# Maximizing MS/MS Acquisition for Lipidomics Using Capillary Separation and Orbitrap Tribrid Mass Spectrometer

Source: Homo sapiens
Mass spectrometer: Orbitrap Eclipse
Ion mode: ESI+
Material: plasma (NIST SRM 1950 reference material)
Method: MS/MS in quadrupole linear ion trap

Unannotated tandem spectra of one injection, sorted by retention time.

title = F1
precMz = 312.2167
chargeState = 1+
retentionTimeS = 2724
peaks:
'56.982' '1000'
'239.943' '891'
'222.047' '711'
'249.134' '612'
'221.110' '500'
'225.995' '420'
'267.176' '316'
'239.071' '281'
'165.147' '274'
'73.038' '222'

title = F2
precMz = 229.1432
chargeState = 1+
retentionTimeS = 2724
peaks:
'100.058' '1000'
'69.005' '184'
'54.966' '106'
'114.078' '96'
'114.963' '92'
'151.044' '75'
'83.079' '57'
'107.979' '47'
'57.027' '41'

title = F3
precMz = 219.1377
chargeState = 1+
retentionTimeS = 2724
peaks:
'100.069' '1000'
'156.056' '240'
'111.096' '189'
'112.033' '169'
'44.908' '109'
'174.080' '108'
'155.050' '101'
'101.065' '86'
'55.021' '71'
'84.076' '68'

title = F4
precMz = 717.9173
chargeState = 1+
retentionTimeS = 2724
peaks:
'512.975' '1000'
'386.754' '717'
'580.973' '614'
'400.747' '575'
'428.833' '496'
'484.919' '493'
'544.893' '491'
'607.943' '452'
'184.061' '394'
'523.567' '372'

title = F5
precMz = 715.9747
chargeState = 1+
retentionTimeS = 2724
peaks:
'510.937' '1000'
'384.753' '836'
'426.845' '812'
'579.000' '680'
'468.905' '656'
'606.030' '496'
'356.766' '485'
'542.815' '421'
'483.768' '378'
'514.767' '369'

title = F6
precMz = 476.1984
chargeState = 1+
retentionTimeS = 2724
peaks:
'142.099' '1000'
'298.033' '718'
'372.102' '558'
'223.050' '522'
'88.061' '432'
'226.117' '428'
'302.007' '374'
'148.923' '328'
'301.051' '291'
'150.951' '289'

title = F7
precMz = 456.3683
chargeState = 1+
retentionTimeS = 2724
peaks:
'102.105' '1000'
'88.104' '107'
'117.156' '65'
'358.672' '55'
'168.138' '49'
'403.466' '43'
'71.018' '43'
'357.027' '41'
'232.140' '40'

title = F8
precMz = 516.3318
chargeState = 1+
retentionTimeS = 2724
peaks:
'221.094' '1000'
'238.990' '897'
'224.990' '724'
'103.101' '667'
'119.012' '527'
'72.948' '301'
'328.323' '271'
'123.007' '240'
'91.104' '230'
'355.031' '224'

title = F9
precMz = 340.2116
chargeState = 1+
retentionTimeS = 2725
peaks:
'100.074' '1000'
'249.115' '935'
'227.239' '898'
'209.162' '764'
'221.061' '714'
'182.140' '641'
'212.983' '516'
'193.121' '487'
'164.897' '480'
'57.043' '459'

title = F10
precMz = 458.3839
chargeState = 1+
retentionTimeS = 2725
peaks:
'127.120' '1000'
'88.103' '662'
'181.079' '536'
'203.084' '523'
'308.204' '492'
'102.126' '273'
'73.984' '230'
'198.943' '149'
'342.027' '117'
'153.037' '108'

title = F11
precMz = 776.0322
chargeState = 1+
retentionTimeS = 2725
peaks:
'514.041' '1000'
'487.005' '828'
'517.789' '805'
'609.122' '590'
'516.898' '550'
'482.965' '541'
'471.771' '491'
'581.907' '455'
'718.887' '420'
'428.708' '395'

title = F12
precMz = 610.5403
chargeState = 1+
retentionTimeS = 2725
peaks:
'355.064' '1000'
'355.420' '394'
'337.178' '221'
'575.542' '174'
'313.281' '168'
'221.175' '164'
'285.078' '150'
'239.060' '137'
'72.978' '131'
'257.145' '130'

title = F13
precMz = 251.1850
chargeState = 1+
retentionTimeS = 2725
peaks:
'235.218' '1000'
'58.937' '826'
'234.111' '495'
'56.990' '466'
'196.010' '450'
'223.957' '283'
'149.992' '268'
'102.085' '235'
'149.036' '216'
'101.095' '192'

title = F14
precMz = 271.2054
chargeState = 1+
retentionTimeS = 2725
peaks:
'142.117' '1000'
'57.018' '852'
'229.068' '720'
'88.075' '645'
'109.036' '534'
'68.968' '513'
'80.990' '503'
'71.086' '502'
'95.069' '404'
'99.083' '403'

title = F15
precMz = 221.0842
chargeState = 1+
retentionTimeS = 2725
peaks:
'149.041' '1000'
'73.069' '233'
'91.079' '191'
'208.991' '108'
'93.059' '102'
'177.040' '89'
'75.012' '85'
'56.986' '55'
'121.010' '47'

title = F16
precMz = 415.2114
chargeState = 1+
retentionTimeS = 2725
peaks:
'119.105' '1000'
'120.039' '470'
'345.948' '115'
'129.041' '112'
'74.088' '105'
'91.081' '79'
'216.040' '79'
'202.142' '69'
'73.058' '63'
'70.981' '55'

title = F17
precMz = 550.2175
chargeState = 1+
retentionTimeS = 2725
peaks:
'384.721' '1000'
'426.766' '666'
'468.907' '413'
'356.716' '355'
'510.936' '152'
'223.030' '62'
'240.047' '54'
'222.034' '52'
'227.024' '47'
'241.101' '42'

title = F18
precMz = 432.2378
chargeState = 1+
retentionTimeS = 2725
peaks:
'119.122' '1000'
'135.118' '325'
'360.711' '59'
'99.002' '59'
'281.136' '57'
'362.157' '53'
'129.083' '49'
'102.090' '42'

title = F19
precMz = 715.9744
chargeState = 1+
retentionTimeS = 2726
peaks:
'512.005' '1000'
'606.996' '755'
'469.667' '610'
'579.833' '444'
'356.786' '422'
'515.938' '371'
'385.682' '367'
'427.730' '362'
'543.850' '314'
'484.767' '289'

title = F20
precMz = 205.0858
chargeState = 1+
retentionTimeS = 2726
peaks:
'188.076' '1000'
'150.003' '890'
'148.972' '845'
'178.022' '842'
'132.925' '563'
'163.991' '457'
'120.019' '424'
'164.822' '333'
'121.939' '314'
'101.924' '307'

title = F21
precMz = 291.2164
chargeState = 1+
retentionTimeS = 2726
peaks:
'120.989' '1000'
'197.029' '334'
'105.007' '274'
'57.002' '239'
'94.980' '177'
'162.999' '150'
'233.043' '141'
'122.952' '139'
'83.016' '138'
'231.121' '136'

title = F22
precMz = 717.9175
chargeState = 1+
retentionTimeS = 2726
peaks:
'183.977' '1000'
'553.006' '445'
'659.006' '373'
'553.934' '336'
'369.348' '333'
'184.910' '244'
'356.792' '222'
'468.854' '217'
'468.013' '190'
'398.729' '185'

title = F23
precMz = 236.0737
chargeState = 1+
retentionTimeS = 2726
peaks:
'219.062' '1000'
'95.091' '497'
'180.057' '460'
'141.032' '360'
'56.920' '342'
'179.133' '148'
'104.048' '129'
'102.136' '122'
'57.938' '119'
'58.919' '84'

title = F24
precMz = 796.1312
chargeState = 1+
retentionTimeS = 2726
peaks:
'102.059' '1000'
'184.028' '395'
'584.897' '177'
'552.951' '145'
'510.875' '71'
'202.241' '55'
'484.056' '47'
'553.491' '44'
'399.395' '42'

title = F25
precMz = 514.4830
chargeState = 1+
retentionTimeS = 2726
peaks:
'88.091' '1000'
'89.001' '146'
'385.471' '105'
'357.826' '84'
'386.105' '82'
'371.982' '81'
'399.779' '65'
'102.073' '44'
'357.298' '42'
'403.285' '42'

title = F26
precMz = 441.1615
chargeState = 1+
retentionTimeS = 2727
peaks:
'99.022' '1000'
'352.080' '475'
'356.723' '215'
'370.960' '81'
'381.262' '79'
'398.788' '75'
'159.027' '69'
'357.209' '43'
'102.067' '40'

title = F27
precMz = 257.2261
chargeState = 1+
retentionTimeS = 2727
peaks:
'56.993' '1000'
'95.071' '667'
'109.103' '459'
'54.937' '437'
'201.030' '435'
'69.046' '400'
'183.039' '392'
'142.062' '362'
'163.142' '349'
'149.045' '341'

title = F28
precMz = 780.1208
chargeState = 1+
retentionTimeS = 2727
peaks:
'88.062' '1000'
'184.020' '902'
'722.555' '338'
'551.888' '238'
'525.006' '216'
'598.527' '180'
'146.976' '175'
'552.321' '133'
'89.103' '125'
'295.008' '124'

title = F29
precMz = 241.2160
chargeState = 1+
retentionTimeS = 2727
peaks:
'56.996' '1000'
'83.033' '813'
'223.177' '798'
'111.083' '670'
'104.957' '586'
'95.075' '463'
'54.934' '456'
'185.102' '435'
'156.989' '426'
'69.036' '366'

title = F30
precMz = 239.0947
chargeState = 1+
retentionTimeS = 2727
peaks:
'222.103' '1000'
'56.946' '309'
'72.950' '202'
'158.087' '188'
'97.021' '135'
'91.049' '132'
'110.132' '123'
'73.955' '118'
'106.142' '104'
'139.026' '100'

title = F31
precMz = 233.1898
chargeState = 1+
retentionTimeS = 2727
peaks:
'56.996' '1000'
'214.955' '534'
'121.039' '408'
'149.046' '395'
'58.948' '316'
'177.927' '311'
'105.067' '306'
'176.937' '293'
'107.115' '283'
'145.007' '249'

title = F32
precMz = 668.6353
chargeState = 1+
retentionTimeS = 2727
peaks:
'147.084' '1000'
'371.237' '644'
'219.142' '582'
'109.131' '514'
'161.070' '507'
'243.228' '434'
'135.158' '387'
'175.182' '381'
'215.159' '364'
'189.234' '360'

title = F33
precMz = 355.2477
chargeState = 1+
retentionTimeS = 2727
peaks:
'285.023' '1000'
'91.066' '672'
'73.013' '590'
'56.977' '198'
'249.236' '196'
'267.229' '124'
'268.833' '86'
'231.195' '66'
'149.063' '62'
'269.183' '59'

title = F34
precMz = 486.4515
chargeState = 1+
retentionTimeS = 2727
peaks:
'60.024' '1000'
'102.142' '179'
'358.850' '89'
'374.764' '65'
'403.013' '60'
'84.940' '50'
'468.249' '46'
'132.166' '42'

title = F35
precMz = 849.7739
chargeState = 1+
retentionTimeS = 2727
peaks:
'576.546' '1000'
'550.472' '356'
'575.540' '300'
'578.690' '281'
'549.542' '192'
'577.625' '190'
'552.536' '156'
'578.340' '146'
'184.031' '143'
'94.988' '130'

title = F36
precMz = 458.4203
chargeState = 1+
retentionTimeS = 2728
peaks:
'127.157' '1000'
'88.114' '870'
'308.350' '869'
'203.103' '611'
'102.037' '494'
'180.966' '266'
'356.943' '243'
'402.124' '234'
'199.061' '231'
'405.835' '180'

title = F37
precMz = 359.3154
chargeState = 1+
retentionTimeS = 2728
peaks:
'99.059' '1000'
'100.041' '377'
'270.197' '209'
'72.938' '82'
'341.291' '77'
'57.060' '70'
'54.945' '67'
'71.092' '57'
'225.132' '56'
'97.107' '50'

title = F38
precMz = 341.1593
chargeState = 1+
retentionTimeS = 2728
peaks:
'73.084' '1000'
'99.066' '970'
'91.031' '899'
'325.061' '441'
'54.962' '142'
'71.074' '97'
'57.029' '86'
'109.068' '53'
'83.095' '50'
'81.082' '48'

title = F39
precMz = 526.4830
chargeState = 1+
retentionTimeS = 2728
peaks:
'526.488' '1000'
'100.119' '725'
'102.090' '287'
'375.767' '274'
'184.058' '206'
'133.045' '177'
'89.032' '115'
'476.494' '110'
'356.840' '94'
'485.095' '84'

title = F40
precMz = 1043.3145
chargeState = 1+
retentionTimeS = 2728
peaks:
'552.959' '1000'
'510.990' '658'
'426.803' '500'
'468.894' '404'
'525.909' '393'
'384.817' '380'
'585.019' '255'
'483.945' '170'
'552.002' '160'
'510.651' '154'

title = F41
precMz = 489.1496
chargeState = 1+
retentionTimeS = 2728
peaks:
'105.029' '1000'
'122.937' '907'
'411.014' '667'
'74.069' '507'
'418.846' '318'
'400.925' '310'
'119.088' '275'
'167.057' '207'
'328.242' '185'
'419.290' '166'

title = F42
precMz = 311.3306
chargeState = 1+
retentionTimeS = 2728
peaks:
'239.012' '1000'
'221.182' '842'
'225.027' '444'
'72.937' '213'
'91.016' '199'
'57.028' '98'
'226.996' '71'
'71.036' '47'
'293.153' '43'
'68.963' '40'

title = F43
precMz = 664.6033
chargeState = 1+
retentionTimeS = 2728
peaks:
'496.316' '1000'
'552.381' '790'
'608.424' '510'
'498.859' '480'
'540.874' '446'
'495.327' '398'
'622.839' '396'
'414.743' '347'
'514.062' '327'
'456.693' '306'

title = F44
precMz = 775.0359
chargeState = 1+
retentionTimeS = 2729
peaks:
'315.346' '1000'
'314.371' '475'
'509.939' '227'
'715.005' '215'
'467.867' '165'
'541.859' '150'
'577.953' '124'
'466.911' '110'
'605.052' '109'
'239.015' '88'

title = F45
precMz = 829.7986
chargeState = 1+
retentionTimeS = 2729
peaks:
'570.624' '1000'
'523.544' '345'
'184.063' '116'
'81.082' '65'
'225.108' '50'
'272.184' '41'

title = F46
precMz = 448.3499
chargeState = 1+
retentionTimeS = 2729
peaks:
'148.988' '1000'
'361.990' '609'
'149.891' '500'
'85.031' '358'
'71.029' '245'
'91.049' '221'
'56.962' '212'
'360.899' '196'
'359.833' '176'
'99.077' '161'

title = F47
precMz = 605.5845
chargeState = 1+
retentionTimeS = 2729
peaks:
'346.356' '1000'
'570.584' '820'
'95.084' '770'
'299.237' '753'
'81.017' '751'
'83.059' '594'
'69.014' '550'
'97.128' '547'
'85.021' '439'
'70.989' '410'

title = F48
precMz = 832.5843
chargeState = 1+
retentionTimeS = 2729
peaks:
'184.040' '1000'
'649.533' '979'
'355.120' '352'
'773.680' '217'
'146.939' '181'
'773.349' '175'
'415.116' '159'
'86.092' '157'
'298.945' '126'
'285.077' '121'

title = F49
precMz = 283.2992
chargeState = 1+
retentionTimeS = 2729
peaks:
'142.114' '1000'
'88.088' '360'
'54.936' '107'

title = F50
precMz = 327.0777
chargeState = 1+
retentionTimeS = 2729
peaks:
'239.047' '1000'
'221.109' '851'
'225.099' '343'
'99.022' '166'
'72.971' '74'
'91.027' '55'
'56.957' '54'
'234.051' '50'
'102.066' '49'
'310.085' '41'

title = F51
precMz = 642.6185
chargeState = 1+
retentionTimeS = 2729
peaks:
'369.248' '1000'
'642.623' '526'
'160.941' '261'
'134.988' '160'
'94.988' '159'
'311.944' '150'
'203.021' '147'
'147.006' '145'
'102.108' '123'
'273.262' '121'

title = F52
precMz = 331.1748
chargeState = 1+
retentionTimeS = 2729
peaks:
'99.063' '1000'
'108.034' '168'
'228.892' '164'
'71.048' '139'
'81.060' '118'
'149.054' '115'
'96.995' '113'
'176.904' '112'
'95.020' '110'
'56.980' '109'

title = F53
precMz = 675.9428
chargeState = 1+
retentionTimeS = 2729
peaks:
'509.978' '1000'
'369.350' '995'
'552.023' '986'
'467.822' '913'
'383.819' '795'
'425.832' '619'
'524.888' '534'
'398.749' '384'
'440.802' '277'
'355.712' '271'

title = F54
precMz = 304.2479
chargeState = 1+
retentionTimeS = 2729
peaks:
'111.120' '1000'
'69.024' '417'
'113.135' '145'
'99.019' '84'
'199.128' '67'
'83.095' '46'
'81.041' '45'
'123.014' '41'

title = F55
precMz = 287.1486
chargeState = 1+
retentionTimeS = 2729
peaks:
'98.951' '1000'
'161.030' '589'
'111.120' '529'
'68.979' '528'
'269.032' '356'
'147.122' '325'
'175.054' '299'
'57.017' '278'
'97.115' '278'
'80.951' '274'

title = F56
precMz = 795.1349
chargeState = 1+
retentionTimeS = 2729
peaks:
'183.942' '1000'
'551.847' '518'
'583.971' '448'
'103.078' '437'
'123.051' '305'
'670.637' '299'
'523.469' '293'
'184.892' '235'
'472.785' '228'
'509.950' '212'

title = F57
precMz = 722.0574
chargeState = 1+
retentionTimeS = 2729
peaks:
'88.104' '1000'
'102.097' '203'
'478.285' '86'
'620.644' '78'
'416.929' '73'
'326.344' '69'
'471.557' '67'
'425.714' '65'
'356.716' '55'
'449.421' '54'

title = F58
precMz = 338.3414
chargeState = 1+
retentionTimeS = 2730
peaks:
'56.979' '1000'
'210.165' '769'
'165.050' '545'
'182.135' '496'
'213.158' '496'
'83.106' '415'
'227.099' '413'
'71.088' '403'
'249.066' '398'
'111.008' '381'

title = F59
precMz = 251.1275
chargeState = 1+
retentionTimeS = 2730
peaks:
'59.017' '1000'
'98.915' '223'
'148.935' '181'
'56.990' '119'
'233.097' '117'
'95.031' '101'
'120.090' '80'
'153.134' '62'

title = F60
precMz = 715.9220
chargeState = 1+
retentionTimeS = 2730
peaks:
'510.901' '1000'
'384.818' '988'
'468.881' '685'
'578.948' '621'
'606.063' '587'
'427.004' '442'
'356.813' '433'
'441.690' '393'
'514.847' '309'
'542.835' '309'

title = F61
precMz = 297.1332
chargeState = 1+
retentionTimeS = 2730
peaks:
'226.948' '1000'
'225.069' '302'
'226.091' '242'
'91.009' '239'
'73.019' '215'
'282.944' '194'
'54.943' '164'
'56.960' '151'
'69.020' '134'
'281.059' '125'

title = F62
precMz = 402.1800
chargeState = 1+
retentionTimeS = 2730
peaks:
'148.963' '1000'
'57.048' '811'
'227.966' '801'
'301.900' '665'
'71.041' '656'
'363.152' '647'
'225.991' '634'
'298.068' '579'
'241.084' '535'
'227.042' '531'

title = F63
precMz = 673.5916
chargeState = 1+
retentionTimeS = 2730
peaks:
'550.997' '1000'
'424.824' '818'
'523.924' '580'
'466.808' '473'
'369.374' '446'
'508.801' '371'
'439.772' '252'
'397.708' '250'
'354.903' '245'
'509.318' '227'

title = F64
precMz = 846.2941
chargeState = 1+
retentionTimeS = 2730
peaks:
'238.977' '1000'
'224.972' '531'
'149.034' '458'
'299.002' '373'
'295.191' '337'
'220.847' '195'
'575.444' '174'
'286.210' '162'
'166.946' '154'
'573.344' '153'

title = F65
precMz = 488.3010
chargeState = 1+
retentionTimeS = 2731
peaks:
'73.975' '1000'
'488.296' '681'
'119.029' '617'
'327.194' '475'
'59.983' '250'
'102.128' '248'
'127.119' '168'
'88.084' '166'
'135.029' '136'
'270.246' '97'

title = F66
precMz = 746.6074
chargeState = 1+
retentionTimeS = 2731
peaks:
'184.080' '1000'
'286.229' '300'
'605.699' '62'
'73.967' '53'
'622.738' '42'

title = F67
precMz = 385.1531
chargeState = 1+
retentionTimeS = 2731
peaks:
'227.064' '1000'
'225.106' '619'
'241.041' '324'
'223.080' '312'
'226.116' '276'
'149.027' '258'
'221.062' '235'
'73.065' '224'
'239.042' '195'
'297.126' '187'

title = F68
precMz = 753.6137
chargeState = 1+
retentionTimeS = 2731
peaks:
'184.003' '1000'
'185.091' '292'
'186.036' '68'

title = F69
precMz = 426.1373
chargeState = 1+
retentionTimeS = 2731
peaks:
'355.751' '1000'
'228.950' '805'
'270.895' '630'
'383.819' '240'
'349.135' '193'
'383.418' '96'
'100.941' '63'
'369.704' '57'
'202.135' '53'
'289.106' '49'

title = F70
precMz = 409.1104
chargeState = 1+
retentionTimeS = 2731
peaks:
'229.022' '1000'
'271.082' '717'
'352.876' '55'
'230.930' '42'

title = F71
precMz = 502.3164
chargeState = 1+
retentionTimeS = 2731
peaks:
'88.038' '1000'
'74.022' '125'
'308.254' '101'
'118.960' '88'
'75.056' '68'

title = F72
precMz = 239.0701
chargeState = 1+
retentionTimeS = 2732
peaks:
'221.040' '1000'
'91.000' '611'
'56.999' '276'
'89.059' '262'
'105.047' '228'
'72.986' '196'
'95.051' '146'
'193.106' '136'
'151.041' '121'
'69.063' '119'

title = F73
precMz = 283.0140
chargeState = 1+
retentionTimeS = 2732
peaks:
'142.059' '1000'
'88.101' '350'
'54.927' '102'

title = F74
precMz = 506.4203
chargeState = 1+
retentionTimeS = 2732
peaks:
'88.118' '1000'
'74.066' '90'

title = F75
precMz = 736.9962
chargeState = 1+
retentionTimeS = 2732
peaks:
'102.080' '1000'
'509.971' '507'
'74.066' '309'
'551.856' '287'
'583.872' '274'
'658.068' '241'
'467.789' '197'
'657.755' '191'
'355.739' '181'
'552.397' '177'

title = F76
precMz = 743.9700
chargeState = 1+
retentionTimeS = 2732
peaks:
'538.894' '1000'
'620.872' '994'
'511.842' '686'
'496.865' '479'
'454.884' '394'
'412.720' '367'
'427.783' '350'
'525.837' '227'
'469.910' '215'
'399.652' '158'

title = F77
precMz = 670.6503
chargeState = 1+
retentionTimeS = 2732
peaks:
'369.388' '1000'
'371.273' '278'
'370.434' '237'
'135.077' '124'
'149.145' '100'
'369.957' '88'
'160.992' '83'
'147.169' '71'
'97.033' '67'
'175.205' '67'

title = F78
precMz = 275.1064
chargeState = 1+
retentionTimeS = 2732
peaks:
'104.980' '1000'
'197.069' '515'
'257.132' '272'
'108.972' '220'
'149.016' '153'
'56.929' '146'
'122.977' '134'
'121.064' '129'
'107.140' '124'
'69.084' '120'

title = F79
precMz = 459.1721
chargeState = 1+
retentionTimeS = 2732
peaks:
'225.055' '1000'
'300.094' '832'
'148.991' '826'
'167.076' '762'
'383.326' '750'
'225.971' '742'
'239.040' '729'
'299.111' '650'
'159.050' '639'
'221.157' '522'

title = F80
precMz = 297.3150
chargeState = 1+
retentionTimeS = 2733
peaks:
'227.053' '1000'
'224.974' '299'
'72.986' '245'
'56.996' '232'
'90.967' '215'
'54.926' '169'
'229.068' '147'
'225.969' '142'
'81.049' '139'
'69.065' '134'

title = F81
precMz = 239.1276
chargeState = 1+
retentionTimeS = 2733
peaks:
'221.099' '1000'
'91.092' '568'
'72.986' '385'
'44.911' '273'
'104.965' '253'
'89.031' '230'
'123.103' '200'
'163.143' '136'
'95.011' '111'
'68.937' '104'

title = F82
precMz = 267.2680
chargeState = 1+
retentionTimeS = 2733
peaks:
'95.088' '1000'
'123.085' '966'
'68.941' '922'
'97.120' '881'
'151.037' '873'
'99.031' '792'
'83.080' '697'
'147.141' '665'
'133.061' '624'
'149.092' '579'

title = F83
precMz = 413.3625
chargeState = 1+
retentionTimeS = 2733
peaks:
'102.024' '1000'
'70.948' '567'
'110.948' '438'
'358.026' '368'
'129.031' '305'
'85.032' '302'
'56.890' '258'
'188.989' '243'
'267.188' '211'
'101.029' '192'

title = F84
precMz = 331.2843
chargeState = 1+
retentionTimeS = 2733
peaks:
'98.991' '1000'
'95.031' '254'
'71.064' '202'
'90.937' '176'
'80.972' '173'
'313.142' '156'
'108.034' '151'
'149.027' '151'
'83.013' '134'
'229.060' '132'

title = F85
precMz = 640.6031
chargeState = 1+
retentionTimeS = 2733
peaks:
'369.297' '1000'
'640.600' '913'
'605.633' '338'
'341.045' '206'
'404.884' '202'
'339.401' '199'
'617.703' '144'
'369.716' '119'
'215.091' '117'
'241.104' '108'

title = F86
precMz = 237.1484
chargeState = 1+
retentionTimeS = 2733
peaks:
'58.959' '1000'
'56.951' '894'
'81.023' '870'
'121.156' '715'
'95.059' '709'
'122.961' '667'
'107.109' '661'
'111.088' '606'
'135.106' '605'
'220.004' '525'

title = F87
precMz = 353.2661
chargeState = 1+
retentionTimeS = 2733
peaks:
'56.901' '1000'
'99.060' '750'
'293.161' '568'
'82.991' '494'
'97.102' '469'
'54.929' '468'
'233.061' '465'
'335.327' '462'
'177.104' '374'
'109.073' '357'

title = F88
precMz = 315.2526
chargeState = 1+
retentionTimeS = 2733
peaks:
'139.058' '1000'
'203.105' '906'
'121.116' '565'
'149.038' '388'
'57.045' '387'
'91.018' '315'
'71.008' '284'
'185.069' '272'
'92.023' '260'
'80.978' '256'

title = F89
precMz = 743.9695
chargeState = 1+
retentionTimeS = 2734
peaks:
'184.179' '1000'
'621.918' '782'
'539.952' '766'
'512.725' '691'
'497.746' '418'
'413.845' '391'
'455.833' '385'
'512.174' '290'
'428.980' '253'
'496.723' '235'

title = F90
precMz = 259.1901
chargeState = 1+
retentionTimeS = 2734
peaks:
'123.036' '1000'
'133.174' '673'
'147.193' '673'
'111.036' '631'
'56.961' '614'
'101.092' '602'
'129.030' '574'
'174.973' '569'
'95.045' '508'
'203.082' '407'

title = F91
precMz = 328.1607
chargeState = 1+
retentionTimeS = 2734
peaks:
'238.962' '1000'
'221.031' '864'
'225.106' '284'
'99.023' '111'
'73.091' '79'
'91.001' '74'
'88.069' '55'
'71.061' '44'
'233.909' '43'
'153.157' '43'

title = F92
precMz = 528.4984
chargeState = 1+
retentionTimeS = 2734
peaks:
'102.112' '1000'
'184.010' '661'
'103.105' '222'
'511.348' '59'
'86.033' '54'

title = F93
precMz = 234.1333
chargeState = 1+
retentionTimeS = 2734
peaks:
'57.000' '1000'
'179.042' '904'
'123.013' '110'
'95.091' '79'
'101.054' '74'
'109.069' '52'
'175.153' '42'

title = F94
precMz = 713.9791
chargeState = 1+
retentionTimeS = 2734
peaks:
'508.956' '1000'
'466.897' '737'
'576.940' '672'
'382.779' '600'
'424.732' '591'
'540.897' '448'
'604.107' '417'
'512.867' '395'
'439.751' '249'
'562.792' '247'

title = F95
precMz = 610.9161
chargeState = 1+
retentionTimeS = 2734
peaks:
'355.990' '1000'
'355.044' '612'
'91.032' '226'
'510.975' '226'
'426.784' '212'
'468.812' '175'
'299.979' '158'
'469.247' '149'
'373.872' '146'
'384.705' '145'

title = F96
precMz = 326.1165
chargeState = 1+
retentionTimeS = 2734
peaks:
'242.013' '1000'
'58.933' '848'
'121.073' '444'
'56.987' '345'
'88.059' '283'
'183.038' '256'
'85.019' '221'
'71.033' '168'
'89.090' '165'
'224.119' '114'

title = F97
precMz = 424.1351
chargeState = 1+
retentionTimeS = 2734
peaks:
'99.015' '1000'
'354.026' '529'
'102.079' '270'
'239.196' '232'
'88.899' '225'
'354.924' '161'
'70.971' '160'
'382.103' '157'
'85.107' '141'
'87.988' '139'

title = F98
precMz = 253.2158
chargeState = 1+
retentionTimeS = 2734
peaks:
'99.037' '1000'
'197.016' '911'
'141.014' '820'
'56.944' '673'
'80.986' '414'
'95.050' '280'
'109.048' '255'
'83.041' '247'
'68.978' '247'
'179.148' '200'

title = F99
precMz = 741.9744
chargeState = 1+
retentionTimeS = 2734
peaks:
'184.081' '1000'
'493.853' '877'
'535.859' '782'
'508.832' '537'
'617.840' '494'
'184.934' '305'
'451.749' '302'
'722.920' '288'
'579.644' '279'
'522.854' '271'

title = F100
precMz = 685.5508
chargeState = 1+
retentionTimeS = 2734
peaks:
'570.640' '1000'
'358.967' '284'
'359.975' '231'
'430.045' '175'
'354.909' '137'
'356.137' '110'
'239.161' '103'
'428.994' '88'
'342.040' '87'
'72.904' '74'
